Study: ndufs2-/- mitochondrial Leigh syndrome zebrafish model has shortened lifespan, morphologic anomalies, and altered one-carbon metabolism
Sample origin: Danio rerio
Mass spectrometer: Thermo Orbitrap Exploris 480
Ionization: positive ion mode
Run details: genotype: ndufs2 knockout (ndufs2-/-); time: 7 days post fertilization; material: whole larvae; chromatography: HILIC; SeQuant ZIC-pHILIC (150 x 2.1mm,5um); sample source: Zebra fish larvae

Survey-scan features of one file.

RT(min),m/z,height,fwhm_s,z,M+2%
1.63,316.224,1.9e6,6,-,-
1.63,302.208,1.7e6,4,-,-
1.63,190.144,1.2e6,4,-,-
1.63,384.275,1.2e6,7,1,-
1.63,316.249,1.1e6,6,-,-
1.63,90.055,9.4e5,7,-,-
1.63,410.291,8.4e5,9,-,-
1.63,328.249,8.0e5,7,-,-
1.63,226.181,7.9e5,6,-,-
1.63,227.176,7.6e5,7,-,-
1.63,374.291,7.4e5,9,-,-
1.63,388.307,7.2e5,7,-,-
1.63,386.291,7.0e5,9,-,-
1.63,302.233,6.6e5,4,-,-
1.63,172.097,5.9e5,14,-,-
1.63,408.275,4.0e5,9,-,-
1.63,460.279,3.6e5,11,-,-
1.63,548.329,3.5e5,6,-,-
1.63,284.332,2.8e5,13,-,-
1.63,332.332,2.7e5,12,-,-
1.63,166.087,2.6e5,12,-,-
1.65,124.087,1.7e6,7,-,-
1.65,288.218,1.7e6,6,-,-
1.65,356.244,1.5e6,7,-,-
1.65,300.218,1.4e6,6,-,-
1.65,358.260,9.1e5,7,-,-
1.65,360.275,8.8e5,7,-,-
1.65,552.338,7.6e5,17,-,-
1.65,446.261,7.0e5,4,-,-
1.65,366.203,6.4e5,12,-,-
1.65,497.294,5.8e5,17,-,-
1.65,475.340,5.5e5,20,-,-
1.65,372.275,4.6e5,7,-,-
1.65,381.316,4.4e5,19,-,-
1.65,583.325,4.1e5,10,-,-
1.65,419.230,3.4e5,4,-,-
1.65,346.260,3.0e5,10,-,-
1.65,165.091,2.4e5,10,-,-
1.65,373.245,2.3e5,7,-,-
1.65,453.359,2.2e5,14,-,-
1.68,498.284,1.5e6,9,-,-
1.68,332.244,1.1e6,10,-,-
1.68,880.515,7.6e5,14,1,-
1.68,790.561,4.6e5,14,1,-
1.68,572.300,4.5e5,10,-,-
1.68,274.202,4.1e5,9,-,-
1.68,408.225,3.3e5,7,-,-
1.68,554.346,3.2e5,7,-,-
1.68,421.272,2.8e5,10,-,-
1.68,328.213,2.2e5,10,-,-
1.68,426.286,2.2e5,9,-,-
1.70,808.514,9.1e5,17,1,-
1.70,132.066,7.3e5,274,-,-
1.70,810.530,5.3e5,13,1,-
1.70,812.546,4.4e5,13,1,-
1.70,211.119,4.3e5,9,-,-
1.70,762.530,4.0e5,40,-,-
1.70,746.535,3.3e5,13,-,-
1.70,864.577,2.6e5,10,-,-
1.70,788.545,2.5e5,10,-,-
1.70,92.950,2.2e5,9,-,-
1.70,577.520,2.1e5,14,-,-
1.70,874.501,1.6e5,16,-,-
1.70,301.213,1.4e5,9,-,-
1.70,883.534,1.3e5,11,-,-
1.73,330.228,6.4e5,13,-,-
1.73,850.561,2.1e5,11,-,-
1.73,599.505,1.8e5,17,-,-
1.73,770.571,1.8e5,13,-,-
1.73,309.174,1.3e5,11,-,-
1.73,743.599,1.2e5,11,-,-
1.75,818.640,1.6e6,14,1,14
1.75,226.192,5.0e5,98,-,-
1.75,402.234,3.1e5,11,-,-
1.75,816.624,2.9e5,10,1,-
1.75,858.528,2.5e5,26,1,-
1.75,695.360,2.4e5,13,1,-
1.75,500.342,1.7e5,16,-,-
1.75,836.525,1.7e5,16,-,-
1.75,724.529,1.6e5,13,-,-
1.75,844.656,1.5e5,16,-,-
1.75,887.567,1.5e5,16,-,-
1.75,739.511,1.4e5,11,-,-
1.75,828.613,1.4e5,13,-,-
1.75,784.514,1.3e5,11,-,-
1.75,822.530,1.3e5,11,-,-
1.75,880.585,1.2e5,10,-,-
1.75,106.050,1.2e5,47,-,-
1.75,519.326,1.2e5,43,-,-
1.75,318.228,1.1e5,16,-,-
1.75,87.625,1.0e5,14,-,-
1.77,864.625,8.5e5,14,1,14
1.77,89.620,4.8e5,13,-,-
1.77,185.165,4.4e5,88,-,-
1.77,272.186,4.2e5,13,-,-
1.77,846.672,2.5e5,9,-,-
1.77,548.297,2.2e5,16,-,-
1.77,892.656,2.0e5,11,-,-
1.77,722.513,1.8e5,67,-,-
1.77,902.578,1.8e5,16,1,-
1.77,838.609,1.8e5,13,1,-
1.77,597.489,1.4e5,13,-,-
1.77,840.625,1.4e5,7,-,-
1.77,821.627,1.2e5,11,-,-
1.77,751.548,1.1e5,24,1,-
1.77,791.544,1.1e5,23,-,-
1.77,817.653,1.0e5,14,-,-
1.80,760.564,2.5e5,13,-,-
1.80,755.633,1.5e5,24,-,-
1.80,806.547,1.1e5,19,-,-
1.80,812.608,9.7e4,23,-,-
1.84,212.176,3.8e5,110,-,-
1.84,496.353,8.4e4,7,-,-
1.87,275.069,2.9e5,16,-,-
1.89,279.094,2.9e5,212,1,-
1.97,258.171,3.4e5,32,-,-
1.97,104.993,9.9e4,27,-,-
1.97,307.158,9.6e4,39,-,-
2.01,358.208,1.5e5,34,-,-
2.06,193.002,9.4e4,119,-,-
2.11,251.186,7.6e4,23,-,-
2.13,685.204,9.1e4,153,-,-
2.16,829.557,1.6e5,80,-,-
2.21,115.063,9.7e4,125,-,-
2.21,748.577,7.8e4,10,-,-
2.21,771.575,7.7e4,42,-,-
2.21,803.541,7.6e4,20,-,-
2.23,796.527,1.6e5,89,-,-
2.23,305.216,1.2e5,70,-,-
2.23,815.541,7.8e4,34,-,-
2.25,124.087,4.1e5,12,-,-
2.28,84.510,6.0e5,6,-,-
2.28,158.097,2.3e5,201,-,-
2.28,725.558,9.8e4,67,-,-
2.28,872.559,8.6e4,73,-,-
2.30,300.202,8.0e4,181,-,-
2.32,108.056,1.7e5,67,-,-
2.32,802.538,1.2e5,80,-,-
2.32,750.536,9.3e4,47,-,-
2.32,824.558,8.5e4,52,-,-
2.32,188.129,8.0e4,69,-,-
2.32,467.334,7.5e4,17,-,-
2.35,786.603,1.3e6,69,-,-
2.35,798.543,8.4e5,72,1,-
2.35,828.553,3.9e5,63,-,-
2.35,844.527,3.8e5,86,1,-
2.35,148.097,2.3e5,50,-,-
2.35,162.113,1.6e5,62,-,-
2.35,153.139,1.4e5,92,-,-
2.35,814.538,1.3e5,70,-,-
2.35,266.197,1.1e5,30,-,-
2.35,826.574,1.0e5,67,-,-
2.35,283.283,8.7e4,27,-,-
2.35,332.332,8.6e4,39,-,-
2.37,161.092,3.1e5,30,-,-
2.37,760.564,1.5e5,36,-,-
2.37,742.540,9.8e4,82,-,-
2.37,752.561,9.3e4,69,-,-
2.40,304.213,6.7e5,69,-,-
2.40,212.098,1.4e5,11,-,-
2.40,754.538,9.6e4,39,-,-
2.40,772.527,8.8e4,47,-,-
2.42,242.285,1.6e5,179,-,-
2.42,760.610,1.5e5,27,-,-
2.42,770.511,1.4e5,46,1,-
2.42,777.564,1.3e5,66,-,-
2.42,207.018,1.0e5,148,-,-
2.42,482.406,9.9e4,132,-,-
2.42,823.671,8.8e4,24,-,-
2.42,788.524,8.7e4,33,-,-
2.42,564.290,8.7e4,51,-,-
2.44,124.087,5.0e5,14,-,-
2.47,130.050,1.0e5,116,-,-
2.47,245.187,9.0e4,31,-,-
2.47,570.459,7.6e4,139,-,-
2.49,86.060,2.0e5,139,-,-
2.49,830.512,1.5e5,87,-,-
2.51,165.114,5.8e5,115,1,-
2.51,302.306,2.0e5,102,-,-
2.51,802.480,1.1e5,89,-,-
2.54,118.123,1.7e6,92,-,-
2.54,150.055,8.6e5,29,1,-
2.54,563.287,2.7e5,112,-,-
2.54,102.128,1.6e5,100,-,-
2.54,167.093,1.6e5,63,-,-
2.54,102.055,1.4e5,57,-,-
2.54,359.230,1.2e5,117,-,-
2.54,723.517,1.1e5,62,-,-
2.54,800.550,9.7e4,62,-,-
2.54,310.223,9.0e4,26,-,-
2.54,126.055,8.1e4,14,-,-
2.54,743.599,8.0e4,34,-,-
2.54,440.315,7.5e4,7,-,-
2.56,168.066,1.8e6,27,1,-
2.56,84.510,6.2e5,10,-,-
2.56,176.092,5.0e5,92,-,-
2.56,147.077,3.3e5,37,-,-
2.56,84.081,1.6e5,146,-,-
2.56,971.676,1.5e5,37,1,-
2.56,263.140,1.4e5,77,-,-
2.56,148.061,1.3e5,16,-,-
2.56,155.155,1.2e5,62,-,-
2.56,526.433,1.0e5,132,-,-
2.56,831.515,1.0e5,43,-,-
2.56,193.109,8.9e4,47,-,-
2.56,438.380,8.8e4,137,-,-
2.56,846.544,8.6e4,26,-,-
2.56,167.155,7.8e4,116,-,-
2.59,273.168,8.0e4,31,-,-
2.61,818.512,1.1e5,99,-,-
2.61,115.087,8.0e4,120,-,-
2.63,119.126,1.6e5,54,-,-
2.63,112.087,1.5e5,72,-,-
2.66,124.087,5.9e5,6,-,-
2.66,100.112,2.7e5,140,-,-
2.66,144.983,2.2e5,20,-,-
2.66,146.981,1.3e5,37,-,-
2.66,377.186,9.9e4,86,-,-
2.66,129.066,9.4e4,40,-,-
2.66,159.077,8.2e4,130,-,-
2.66,172.134,7.7e4,27,-,-
2.68,158.082,3.9e5,67,-,-
2.70,117.066,8.2e4,34,-,-
2.73,83.061,2.4e5,113,-,-
2.73,127.123,1.0e5,140,-,-
2.73,250.094,9.0e4,66,-,-
2.75,788.618,1.6e6,14,-,-
2.75,180.088,1.5e6,27,-,-
2.75,124.087,6.2e5,14,-,-
2.75,88.112,2.8e5,119,-,-
2.75,238.142,2.1e5,70,-,-
2.75,274.145,1.6e5,71,-,-
2.75,87.055,8.4e4,107,-,-
2.75,760.609,8.4e4,46,-,-
2.75,318.203,8.3e4,116,-,-
2.75,383.332,7.8e4,14,-,-
2.78,143.082,2.0e5,107,-,-
2.80,146.082,4.1e5,115,-,-
2.80,326.208,1.3e5,124,-,-
2.82,89.071,1.2e6,93,-,-
2.82,170.093,2.7e5,37,-,-
2.82,162.059,1.8e5,107,-,-
2.85,286.311,9.6e4,89,-,-
2.85,176.144,8.9e4,76,-,-
2.85,734.562,8.2e4,26,-,-
2.87,303.200,1.7e5,82,-,-
2.87,232.119,1.2e5,57,-,-
2.90,108.081,9.9e4,89,-,-
2.92,295.166,1.1e5,80,-,-
2.94,788.618,1.2e6,7,-,-
2.94,300.181,5.4e5,103,1,-
2.94,84.622,1.6e5,9,-,-
2.94,214.253,1.2e5,142,-,-
2.97,273.168,9.3e4,95,-,-
2.97,184.181,8.7e4,49,-,-
2.97,176.074,7.6e4,72,-,-
2.99,180.088,1.5e6,20,1,-
2.99,90.092,4.4e5,110,-,-
3.01,155.082,1.1e5,163,-,-
3.01,314.182,9.9e4,47,-,-
3.01,213.124,8.3e4,123,-,-
3.01,152.057,8.2e4,113,-,-
3.01,106.086,8.0e4,112,-,-
3.01,142.087,7.8e4,63,-,-
3.04,302.197,9.5e5,106,-,-
3.04,123.085,3.5e5,120,-,-
3.04,166.108,1.7e5,102,-,-
3.04,168.077,1.6e5,84,-,-
3.04,213.095,9.3e4,34,-,-
3.04,811.671,8.6e4,9,-,-
3.06,172.153,2.2e5,236,-,-
3.09,135.085,2.0e5,39,-,-
3.16,228.196,1.8e5,82,-,-
3.16,212.092,9.3e4,81,-,-
3.16,181.170,7.9e4,10,-,-
3.16,885.551,7.7e4,22,-,-
3.18,88.051,2.1e5,90,-,-
3.21,124.087,7.0e5,36,-,-
3.23,208.118,3.7e5,103,-,-
3.25,180.088,1.4e6,16,-,-
3.25,188.092,1.3e5,99,-,-
3.25,114.055,1.1e5,52,-,-
3.28,267.186,1.2e5,110,-,-
3.28,95.061,1.1e5,119,-,-
3.28,218.044,8.4e4,49,-,-
3.30,156.077,2.2e5,99,-,-
3.30,252.049,7.6e4,32,-,-
3.35,136.112,2.0e5,123,-,-
3.35,280.105,1.7e5,90,-,-
3.35,100.087,1.4e5,94,-,-
3.35,183.053,8.0e4,70,-,-
3.37,171.150,1.9e6,33,-,-
3.37,144.066,1.1e6,47,1,-
3.37,162.076,9.9e5,52,-,-
3.37,164.092,8.7e5,56,1,-
3.37,125.071,1.9e5,107,-,-
3.37,248.036,9.9e4,122,-,-
3.37,270.149,9.4e4,126,-,-
3.37,213.095,9.0e4,30,-,-
3.37,147.113,8.8e4,90,-,-
3.40,171.113,1.9e6,90,1,-
3.40,210.080,7.1e5,107,1,-
3.40,178.108,5.0e5,47,-,-
3.40,230.141,4.4e5,129,-,-
3.40,167.079,2.3e5,86,-,-
3.40,145.098,1.7e5,64,-,-
3.40,199.164,1.6e5,86,-,-
3.40,207.125,1.6e5,130,-,-
3.40,246.243,1.5e5,60,-,-
3.40,290.270,1.3e5,84,-,-
3.40,194.118,1.3e5,135,-,-
3.40,252.110,1.0e5,77,-,-
3.40,100.076,1.0e5,113,-,-
3.40,760.609,7.8e4,33,-,-
3.42,102.092,1.4e5,94,-,-
3.42,236.078,1.1e5,64,-,-
3.42,251.055,9.5e4,106,-,-
3.47,128.071,2.5e5,79,-,-
3.47,99.055,2.5e5,123,-,-
3.47,207.160,1.2e5,172,-,-
3.49,171.150,1.8e6,90,-,-
3.49,254.160,8.3e4,84,-,-
3.52,234.078,6.6e5,139,-,-
3.56,166.098,2.9e5,109,-,-
3.56,190.108,1.1e5,69,-,-
3.56,151.062,7.7e4,46,-,-
3.59,250.052,1.1e6,122,-,-
3.59,114.893,1.4e5,97,-,-
3.61,266.139,1.5e6,32,1,-
3.61,198.161,1.3e6,102,-,-
3.61,214.091,5.2e5,103,-,-
3.61,208.170,2.9e5,139,-,-
3.61,318.301,2.4e5,84,-,-
3.61,186.124,1.6e5,225,-,-
3.61,210.088,1.5e5,100,-,-
3.61,217.105,1.5e5,56,-,-
3.61,564.271,1.2e5,61,-,-
3.61,423.184,9.6e4,80,-,-
3.61,231.125,7.8e4,27,-,-
3.61,112.051,7.5e4,92,-,-
3.64,124.087,8.1e5,7,-,-
3.64,289.176,2.7e5,61,-,-
3.64,272.186,8.8e4,44,-,-
3.64,113.071,8.0e4,117,-,-
3.66,122.097,1.3e5,87,-,-
3.68,171.113,1.6e6,9,-,-
3.68,266.139,1.5e6,9,1,-
3.68,274.275,5.5e5,113,1,-
3.68,111.056,2.8e5,119,-,-
3.68,226.181,1.7e5,92,-,-
3.68,216.135,1.1e5,37,-,-
3.68,332.244,1.0e5,52,-,-
3.68,206.103,1.0e5,69,-,-
3.68,156.113,9.7e4,84,-,-
3.68,338.343,8.5e4,69,-,-
3.68,157.098,8.3e4,64,-,-
3.71,210.134,1.9e6,6,-,-
3.71,304.301,2.0e5,77,-,-
3.71,261.190,8.6e4,33,-,-
3.73,137.046,1.7e5,56,-,-
3.73,117.103,8.8e4,156,-,-
3.73,212.099,8.3e4,16,-,-
3.75,231.171,2.3e5,74,-,-
3.78,124.087,7.9e5,9,-,-
3.78,810.603,1.8e5,30,-,-
3.80,139.123,2.8e5,67,-,-
3.80,156.043,1.0e5,86,-,-
3.80,330.228,9.0e4,61,-,-
3.80,252.049,8.5e4,23,-,-
3.83,202.181,1.0e6,20,1,-
3.83,332.219,4.5e5,20,1,-
3.83,157.134,4.1e5,59,-,-
3.83,140.002,1.2e5,31,-,-
3.83,232.145,8.0e4,80,-,-
3.85,183.062,4.2e5,43,1,17
3.85,244.045,2.5e5,39,-,-
3.85,131.082,2.4e5,96,-,-
3.85,153.064,2.2e5,77,-,-
3.85,366.203,1.5e5,70,-,-
3.85,226.119,9.2e4,39,-,-
3.85,94.045,8.7e4,43,-,-
3.87,88.076,1.6e6,10,-,-
3.87,260.019,5.1e5,34,-,-
3.87,101.071,2.8e5,7,-,-
3.87,208.047,2.3e5,20,-,-
3.87,272.970,1.8e5,50,-,-
3.87,265.004,1.6e5,43,-,-
3.87,240.073,1.4e5,33,-,-
3.87,130.123,9.7e4,34,-,-
3.87,308.234,7.7e4,70,-,-
3.90,148.134,3.5e5,7,-,-
3.90,288.944,1.4e5,37,-,-
3.90,249.127,1.4e5,11,-,-
3.90,97.076,1.3e5,11,-,-
3.90,288.192,1.2e5,19,-,-
3.90,310.223,8.7e4,11,-,-
3.90,194.154,8.5e4,92,-,-
3.92,165.114,8.5e5,17,1,-
3.92,377.147,2.6e5,69,-,-
3.92,217.155,1.6e5,23,-,-
